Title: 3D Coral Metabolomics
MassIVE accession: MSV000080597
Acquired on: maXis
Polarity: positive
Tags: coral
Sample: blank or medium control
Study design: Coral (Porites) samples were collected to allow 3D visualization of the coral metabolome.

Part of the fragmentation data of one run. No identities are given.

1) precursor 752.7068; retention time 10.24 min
M/Z;Rel. Int.
370.7395;17
374.7351;26
376.7278;37
427.7380;23
428.6999;24
430.6966;49
432.6942;100
434.6891;26
486.6576;57
488.6567;50

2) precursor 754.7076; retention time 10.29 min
M/Z;Rel. Int.
256.8202;39
374.7294;29
430.6948;57
432.6927;100
434.6889;48
436.6920;35
485.6969;36
486.6607;38
488.6530;87
490.6523;67

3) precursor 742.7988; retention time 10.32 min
M/Z;Rel. Int.
316.7743;45
365.7865;37
367.7826;100
369.7805;36
370.7401;65
372.7388;43
420.7839;46
422.7792;50
423.7423;43
425.7436;36

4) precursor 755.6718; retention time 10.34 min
M/Z;Rel. Int.
256.8207;43
374.7439;20
378.7270;23
430.6976;49
432.6906;79
434.6926;62
486.6593;41
488.6566;100
490.6532;68
540.6924;21

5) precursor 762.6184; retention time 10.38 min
M/Z;Rel. Int.
254.8188;29
258.8198;33
372.7375;43
430.6945;59
432.6879;49
436.6865;39
490.6541;57
546.6091;57
548.6080;100
550.6071;61

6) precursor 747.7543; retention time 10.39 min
M/Z;Rel. Int.
370.7418;53
371.7769;30
372.7375;100
374.7324;65
425.7426;31
427.7403;55
428.6989;42
430.6923;74
432.6897;43
480.7401;31

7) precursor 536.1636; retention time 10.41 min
M/Z;Rel. Int.
149.0491;23
167.0557;25
223.0581;14
281.0516;19
281.2872;18
282.2819;23
299.0611;100
300.0721;15
341.0255;21
359.0221;13

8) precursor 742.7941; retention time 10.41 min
M/Z;Rel. Int.
314.7776;60
316.7767;34
365.7843;47
367.7790;100
369.7803;64
370.7413;38
371.7768;30
372.7405;49
425.7370;60
477.7716;34

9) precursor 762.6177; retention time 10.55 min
M/Z;Rel. Int.
256.8207;38
258.8181;33
430.6941;35
432.6956;62
488.6535;34
490.6512;59
492.6539;95
546.6107;57
548.6119;100
550.6036;55

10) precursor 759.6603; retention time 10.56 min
M/Z;Rel. Int.
256.8203;51
376.7257;44
430.6985;36
432.6907;47
434.6942;65
436.6842;38
488.6546;72
544.6199;40
546.6136;62
548.6101;100

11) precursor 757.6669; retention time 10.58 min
M/Z;Rel. Int.
254.8225;29
374.7332;28
430.6924;71
432.6951;60
434.6910;68
436.6874;27
486.6513;25
488.6534;93
490.6505;100
546.6121;58

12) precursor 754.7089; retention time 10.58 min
M/Z;Rel. Int.
196.8627;23
254.8272;26
372.7331;24
376.7355;28
430.7001;78
432.6940;100
434.6924;52
485.6978;35
486.6596;70
488.6563;81

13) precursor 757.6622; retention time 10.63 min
M/Z;Rel. Int.
430.6963;27
432.6931;96
434.6871;91
436.6832;33
486.6553;38
488.6544;100
490.6510;94
492.6502;47
546.6089;38
548.6097;31

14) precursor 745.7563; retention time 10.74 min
M/Z;Rel. Int.
314.7817;42
367.7790;44
369.7747;55
370.7381;58
372.7387;100
374.7325;77
422.7866;35
425.7363;71
427.7393;53
478.7507;34

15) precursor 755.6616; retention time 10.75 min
M/Z;Rel. Int.
370.7401;25
372.7345;34
374.7364;33
376.7292;32
430.6924;44
432.6901;86
434.6898;51
486.6564;30
488.6545;100
490.6506;72

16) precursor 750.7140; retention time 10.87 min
M/Z;Rel. Int.
372.7345;29
374.7343;41
428.7010;36
429.7338;21
430.6976;100
432.6926;55
434.6890;24
482.7333;24
485.6941;21
488.6569;41

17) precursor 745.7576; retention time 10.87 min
M/Z;Rel. Int.
369.7785;62
370.7419;55
372.7377;100
374.7368;46
423.7448;26
424.7718;25
425.7417;59
427.7371;49
428.7011;37
430.6971;34

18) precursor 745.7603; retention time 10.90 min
M/Z;Rel. Int.
367.7828;46
369.7803;64
370.7403;53
371.7777;25
372.7377;100
374.7346;54
425.7417;55
427.7388;50
428.6992;56
430.7001;45

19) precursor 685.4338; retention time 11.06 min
M/Z;Rel. Int.
137.0511;8
148.9366;9
183.2112;10
285.0545;9
300.1200;9
305.1621;9
495.2721;10
530.2244;9
559.9620;10
685.4285;100

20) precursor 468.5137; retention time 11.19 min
M/Z;Rel. Int.
127.1461;16
198.8607;16
207.8898;16
234.0266;18
300.1031;17
349.1807;17
384.0785;17
435.3936;15
451.2984;17
468.5128;100

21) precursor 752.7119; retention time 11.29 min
M/Z;Rel. Int.
374.7309;41
376.7288;25
428.7015;39
430.6980;100
432.6953;78
434.6901;50
483.7018;24
485.6978;23
486.6609;27
488.6556;47

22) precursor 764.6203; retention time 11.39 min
M/Z;Rel. Int.
256.8220;39
372.7332;40
430.6971;87
432.6965;55
490.6524;48
492.6535;100
546.6123;38
548.6135;92
550.6061;50
552.6068;38

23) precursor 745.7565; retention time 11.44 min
M/Z;Rel. Int.
367.7831;40
369.7780;61
370.7375;45
372.7375;100
374.7332;50
425.7393;74
427.7361;55
428.6988;61
430.6942;65
478.7400;40

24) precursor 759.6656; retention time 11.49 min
M/Z;Rel. Int.
256.8201;35
372.7327;47
428.6996;63
430.6934;54
432.6947;48
434.6974;46
488.6555;88
490.6556;100
546.6179;35
548.6116;57

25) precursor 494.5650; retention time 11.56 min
M/Z;Rel. Int.
48.0324;15
90.9745;18
116.8783;13
170.0330;14
203.0342;13
271.3190;14
292.3262;15
307.1864;13
323.1542;14
494.5631;100

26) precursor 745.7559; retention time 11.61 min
M/Z;Rel. Int.
367.7785;39
370.7395;55
372.7382;100
374.7362;48
424.7843;32
425.7385;82
427.7371;58
428.6995;31
430.6937;53
478.7472;28

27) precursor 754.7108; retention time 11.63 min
M/Z;Rel. Int.
256.8179;52
372.7390;30
428.6995;31
430.6955;72
432.6942;100
434.6897;73
485.7004;44
486.6556;37
488.6546;78
490.6508;59

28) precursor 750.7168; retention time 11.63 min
M/Z;Rel. Int.
258.8174;23
372.7359;47
374.7351;30
427.7398;36
428.6996;59
429.7358;28
430.6936;100
432.6998;54
434.6900;24
482.7310;26

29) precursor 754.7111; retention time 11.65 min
M/Z;Rel. Int.
372.7405;70
374.7335;64
430.6998;100
432.6972;97
434.6900;100
436.6885;57
486.6637;47
488.6597;73
490.6538;62
492.6515;55

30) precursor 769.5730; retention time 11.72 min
M/Z;Rel. Int.
490.6534;41
548.6077;36
550.6105;36
552.5975;53
554.5958;47
606.5690;100
608.5618;57
610.5629;61
662.5298;50
664.5232;58

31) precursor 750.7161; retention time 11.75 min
M/Z;Rel. Int.
372.7409;49
374.7349;64
376.7330;56
428.7011;59
429.7379;46
430.6961;100
432.6952;100
434.6891;74
485.6921;63
488.6558;64

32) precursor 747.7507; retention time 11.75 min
M/Z;Rel. Int.
316.7753;30
370.7400;32
372.7360;75
374.7392;68
425.7395;48
427.7377;70
430.7010;100
432.6964;46
478.7454;28
486.6517;29

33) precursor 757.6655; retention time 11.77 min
M/Z;Rel. Int.
374.7280;20
428.7019;23
430.6987;37
432.6945;42
434.6958;39
486.6603;25
488.6555;100
490.6537;73
543.6537;19
546.6088;30

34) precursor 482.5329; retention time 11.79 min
M/Z;Rel. Int.
80.9481;12
85.0931;12
115.0744;12
226.2546;12
246.0196;11
254.2833;24
258.2768;20
348.8260;11
464.5127;19
482.5280;100

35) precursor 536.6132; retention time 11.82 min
M/Z;Rel. Int.
168.0047;14
185.1162;12
272.1291;11
282.2783;50
285.3405;13
286.8805;11
304.0005;12
307.1070;12
469.2313;12
536.6109;100

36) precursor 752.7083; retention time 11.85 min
M/Z;Rel. Int.
372.7376;30
374.7314;27
376.7260;34
428.6984;30
430.6931;100
432.6933;73
434.6894;50
485.6999;38
486.6547;72
488.6538;54

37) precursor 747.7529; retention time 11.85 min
M/Z;Rel. Int.
256.8170;51
372.7371;99
374.7316;100
376.7294;35
425.7381;36
427.7332;41
428.6974;35
429.7280;30
430.6949;57
432.6871;46

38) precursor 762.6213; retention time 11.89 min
M/Z;Rel. Int.
254.8216;35
256.8168;32
372.7372;31
374.7293;35
430.6937;30
432.6936;52
546.6132;37
548.6138;80
550.6071;100
604.5696;25

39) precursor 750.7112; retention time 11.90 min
M/Z;Rel. Int.
372.7368;51
374.7322;46
376.7316;35
427.7365;26
428.6988;50
430.6941;100
432.6886;80
434.6929;27
486.6590;32
488.6559;69

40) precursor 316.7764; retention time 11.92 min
M/Z;Rel. Int.
82.9447;100
86.0619;67
140.8993;77
169.1767;53
213.1084;55
217.0842;52
232.1060;51
257.1452;69
315.1720;73
315.2144;52

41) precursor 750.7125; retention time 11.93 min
M/Z;Rel. Int.
254.8241;31
372.7349;40
374.7350;45
428.7014;100
429.7365;32
430.6991;88
432.6947;98
434.6899;51
483.7024;31
488.6563;32

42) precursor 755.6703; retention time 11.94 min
M/Z;Rel. Int.
254.8237;32
376.7624;30
428.7012;26
430.6972;40
432.6965;72
434.6927;41
486.6575;47
488.6597;66
490.6558;100
546.6133;30

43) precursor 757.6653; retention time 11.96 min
M/Z;Rel. Int.
256.8241;29
372.7393;31
378.7314;25
430.7005;25
432.6992;50
434.6908;25
486.6555;54
488.6536;96
490.6522;100
548.6129;35

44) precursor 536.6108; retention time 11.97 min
M/Z;Rel. Int.
209.0239;13
215.9989;16
216.9260;20
235.0865;14
267.0538;14
282.2780;45
299.3066;21
358.1872;14
362.0236;14
536.6157;100

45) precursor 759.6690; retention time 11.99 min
M/Z;Rel. Int.
254.8238;38
256.8190;36
374.7379;34
430.6997;44
434.6940;37
486.6524;30
488.6592;31
490.6544;100
546.6143;32
548.6113;42

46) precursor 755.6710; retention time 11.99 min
M/Z;Rel. Int.
256.8191;24
372.7373;43
428.6997;25
430.6977;38
432.6953;82
434.6890;55
486.6570;33
487.6910;22
488.6552;93
490.6536;100

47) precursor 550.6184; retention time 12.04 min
M/Z;Rel. Int.
104.0077;70
137.0283;69
153.0580;67
162.0574;67
198.8588;100
198.9962;62
223.0589;62
304.1431;63
328.7182;60
539.7485;68

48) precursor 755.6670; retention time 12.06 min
M/Z;Rel. Int.
254.8199;25
372.7373;28
430.6975;60
432.6938;100
434.6887;46
436.6796;41
486.6584;38
488.6526;74
490.6502;99
544.6157;19

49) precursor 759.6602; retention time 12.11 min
M/Z;Rel. Int.
372.7364;45
374.7355;32
428.6967;49
430.6930;35
432.6925;52
488.6537;79
490.6532;100
546.6118;52
548.6074;84
550.6046;40

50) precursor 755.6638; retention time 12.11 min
M/Z;Rel. Int.
256.8197;41
372.7366;33
374.7357;22
376.7360;25
428.6989;45
430.6991;75
432.6929;50
434.6905;41
487.6895;21
488.6544;100

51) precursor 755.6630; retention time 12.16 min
M/Z;Rel. Int.
254.8274;48
256.8200;33
316.7824;28
374.7308;35
430.6942;58
432.6946;38
434.6882;47
486.6542;78
488.6566;100
492.6506;64

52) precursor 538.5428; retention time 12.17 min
M/Z;Rel. Int.
254.2466;8
281.2936;24
282.2783;100
283.2830;27
284.2899;18
284.3253;12
299.3048;34
300.3077;15
492.5428;10
536.6141;33

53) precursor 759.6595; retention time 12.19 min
M/Z;Rel. Int.
254.8228;23
258.8194;18
372.7365;19
428.6984;29
430.6914;25
432.6939;43
488.6526;48
546.6102;57
548.6094;100
550.6129;22

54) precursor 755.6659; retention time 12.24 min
M/Z;Rel. Int.
256.8174;22
376.7260;23
430.6943;36
432.6934;44
434.6919;30
436.6891;30
486.6544;37
487.6994;36
488.6538;100
546.6181;27

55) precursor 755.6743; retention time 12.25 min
M/Z;Rel. Int.
254.8210;27
256.8178;28
430.6973;51
432.6974;77
434.6887;40
486.6581;40
487.6920;38
488.6557;70
490.6531;100
544.6080;34

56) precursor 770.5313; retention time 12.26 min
M/Z;Rel. Int.
254.8251;36
256.8169;100
258.8161;56
370.7384;41
372.7377;42
374.7360;36
376.7296;47
430.6951;64
606.5658;34
610.5667;47

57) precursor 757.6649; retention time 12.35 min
M/Z;Rel. Int.
256.8248;29
374.7295;43
430.6985;63
432.6964;37
434.6914;55
486.6612;36
488.6552;100
490.6555;97
544.6206;30
546.6138;46

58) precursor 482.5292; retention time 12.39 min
M/Z;Rel. Int.
182.1960;5
226.2512;10
254.2839;28
255.2821;7
258.2762;14
282.3176;10
283.3206;5
464.5143;17
465.5191;10
482.5297;100

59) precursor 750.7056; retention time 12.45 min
M/Z;Rel. Int.
254.8205;24
372.7357;48
374.7357;38
376.7297;33
428.6980;31
429.7368;24
430.6946;100
432.6915;76
434.6843;33
486.6562;26

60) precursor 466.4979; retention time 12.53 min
M/Z;Rel. Int.
87.9739;13
104.0067;16
183.0585;12
229.0514;13
229.2319;13
232.9792;13
242.2419;44
293.1335;18
385.2141;14
466.4966;100

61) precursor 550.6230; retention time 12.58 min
M/Z;Rel. Int.
104.0106;13
151.0086;11
167.0449;11
251.0452;13
254.0558;10
317.1830;10
409.2359;13
508.5410;25
532.5533;11
550.6304;100

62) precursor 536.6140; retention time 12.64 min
M/Z;Rel. Int.
157.9862;16
221.1420;15
256.8211;31
281.2920;23
282.2787;49
283.2841;14
284.2806;15
332.1546;14
365.1357;13
536.6124;100

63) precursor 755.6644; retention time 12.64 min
M/Z;Rel. Int.
372.7381;36
430.6926;48
432.6931;100
434.6922;39
486.6583;36
488.6560;66
490.6537;81
492.6520;53
544.6191;56
711.3829;50

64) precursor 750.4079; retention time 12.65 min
M/Z;Rel. Int.
372.7406;12
374.7336;19
430.6988;45
432.6952;20
434.6889;12
486.6631;14
709.3770;100
710.3864;46
711.3812;36
712.3845;22

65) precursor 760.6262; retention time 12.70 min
M/Z;Rel. Int.
256.8202;40
374.7412;32
430.6949;40
432.6930;40
434.6897;41
488.6524;53
490.6512;85
546.6156;69
548.6125;100
550.6033;42

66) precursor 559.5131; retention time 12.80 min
M/Z;Rel. Int.
151.0150;27
195.1131;24
205.0808;21
205.9728;21
235.1428;19
316.7740;19
347.0685;22
441.2972;22
444.3132;19
559.5129;100

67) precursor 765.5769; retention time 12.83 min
M/Z;Rel. Int.
254.8190;45
256.8180;36
372.7364;45
430.6993;47
432.6933;37
546.6190;33
548.6091;100
550.6065;64
606.5698;54
608.5743;47

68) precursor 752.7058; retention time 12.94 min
M/Z;Rel. Int.
254.8226;25
372.7342;26
374.7361;29
430.6982;100
432.6901;73
434.6861;54
483.7000;23
486.6550;46
488.6556;54
544.6194;23

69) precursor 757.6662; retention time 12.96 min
M/Z;Rel. Int.
258.8183;24
370.7427;22
374.7373;35
430.6938;38
432.6935;29
434.6891;41
487.6835;23
488.6572;49
490.6531;100
546.6153;37

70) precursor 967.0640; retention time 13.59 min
M/Z;Rel. Int.
325.1552;14
380.7119;12
544.0179;13
574.7874;12
598.7859;12
719.5295;12
739.5564;13
806.5507;13
922.0053;100
923.0035;15

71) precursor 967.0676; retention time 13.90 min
M/Z;Rel. Int.
197.0794;9
368.9739;9
541.7255;9
568.6467;9
747.0196;8
910.1419;10
922.0138;100
923.0153;26
927.1506;8
944.8910;8
